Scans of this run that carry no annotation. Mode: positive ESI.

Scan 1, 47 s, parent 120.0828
picco 91.0402 int. 7, picco 94.0746 int. 6, picco 96.9946 int. 8, picco 103.0522 int. 15, picco 120.0808 int. 100

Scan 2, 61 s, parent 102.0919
picco 88.0239 int. 14, picco 102.0914 int. 100

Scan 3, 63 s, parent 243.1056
picco 84.0881 int. 68, picco 87.0996 int. 77, picco 95.0618 int. 100, picco 146.9614 int. 90, picco 174.9303 int. 74, picco 214.9234 int. 68

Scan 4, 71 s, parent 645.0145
picco 210.9640 int. 21, picco 284.8840 int. 23, picco 310.8596 int. 19, picco 342.9279 int. 23, picco 391.0686 int. 16, picco 478.9364 int. 22, picco 504.1244 int. 22, picco 507.4697 int. 18, picco 531.9674 int. 23, picco 533.8383 int. 19, picco 563.0115 int. 37, picco 598.4017 int. 24, picco 634.7312 int. 16, picco 645.0140 int. 100

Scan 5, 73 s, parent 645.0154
picco 326.9228 int. 20, picco 365.9574 int. 21, picco 369.8402 int. 23, picco 374.1328 int. 36, picco 447.0564 int. 24, picco 455.0212 int. 27, picco 455.8447 int. 30, picco 538.2798 int. 30, picco 563.0598 int. 28, picco 603.0292 int. 21, picco 625.7073 int. 28, picco 635.7633 int. 22, picco 643.2346 int. 24, picco 645.0095 int. 100

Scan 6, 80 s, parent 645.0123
picco 259.0627 int. 29, picco 297.2407 int. 21, picco 311.8245 int. 23, picco 329.0532 int. 23, picco 378.8663 int. 28, picco 379.2023 int. 20, picco 391.9019 int. 21, picco 417.8841 int. 51, picco 460.8441 int. 20, picco 537.3701 int. 55, picco 602.0145 int. 20, picco 626.0691 int. 21, picco 645.0219 int. 100

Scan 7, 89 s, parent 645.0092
picco 301.1300 int. 63, picco 339.1208 int. 71, picco 398.0284 int. 89, picco 409.8733 int. 100, picco 438.9383 int. 97, picco 463.1788 int. 80, picco 501.9301 int. 80, picco 510.9357 int. 69, picco 565.2874 int. 66, picco 566.9492 int. 74, picco 576.1771 int. 83, picco 596.7831 int. 74, picco 613.4431 int. 66, picco 641.9445 int. 66

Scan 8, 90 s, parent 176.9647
picco 79.0001 int. 33, picco 81.0675 int. 28, picco 95.0094 int. 27, picco 108.0417 int. 29, picco 108.9624 int. 33, picco 114.9674 int. 27, picco 119.0516 int. 21, picco 125.0087 int. 31, picco 135.9470 int. 32, picco 147.9698 int. 23, picco 150.0148 int. 100, picco 154.9539 int. 33, picco 167.0220 int. 23, picco 173.9707 int. 34

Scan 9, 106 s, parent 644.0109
picco 161.0208 int. 8, picco 173.0470 int. 7, picco 204.0927 int. 11, picco 400.4499 int. 6, picco 490.8733 int. 8, picco 503.7731 int. 7, picco 577.0955 int. 7, picco 584.5752 int. 7, picco 594.9009 int. 7, picco 608.7827 int. 6, picco 609.1123 int. 7, picco 611.3339 int. 10, picco 627.5079 int. 10, picco 644.0130 int. 100

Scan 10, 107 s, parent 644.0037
picco 222.8709 int. 60, picco 291.2410 int. 66, picco 292.0620 int. 77, picco 350.9909 int. 69, picco 357.2253 int. 74, picco 404.3496 int. 97, picco 426.4158 int. 80, picco 427.9447 int. 91, picco 483.4905 int. 74, picco 521.7975 int. 80, picco 526.8557 int. 71, picco 596.6201 int. 100, picco 632.5020 int. 89, picco 641.6865 int. 80

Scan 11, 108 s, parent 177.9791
picco 91.0583 int. 57, picco 119.0516 int. 83, picco 137.9615 int. 45, picco 142.9653 int. 31, picco 146.9621 int. 43, picco 150.0125 int. 34, picco 153.9583 int. 100, picco 159.9711 int. 52, picco 163.0281 int. 50, picco 163.0607 int. 74, picco 167.0216 int. 81

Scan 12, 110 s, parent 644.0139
picco 161.0987 int. 4, picco 393.4651 int. 8, picco 434.8644 int. 6, picco 434.9671 int. 5, picco 474.1479 int. 7, picco 508.8073 int. 5, picco 530.9991 int. 5, picco 534.9646 int. 5, picco 537.2133 int. 5, picco 578.8251 int. 5, picco 579.3375 int. 12, picco 595.7833 int. 5, picco 622.8584 int. 5, picco 644.0097 int. 100

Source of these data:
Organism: Homo sapiens
Instrument: maXis
Study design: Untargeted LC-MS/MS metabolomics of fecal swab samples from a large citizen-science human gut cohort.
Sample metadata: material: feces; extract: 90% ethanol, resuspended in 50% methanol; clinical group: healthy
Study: AmericanGut3K dataset
Keywords: Fecal
Repository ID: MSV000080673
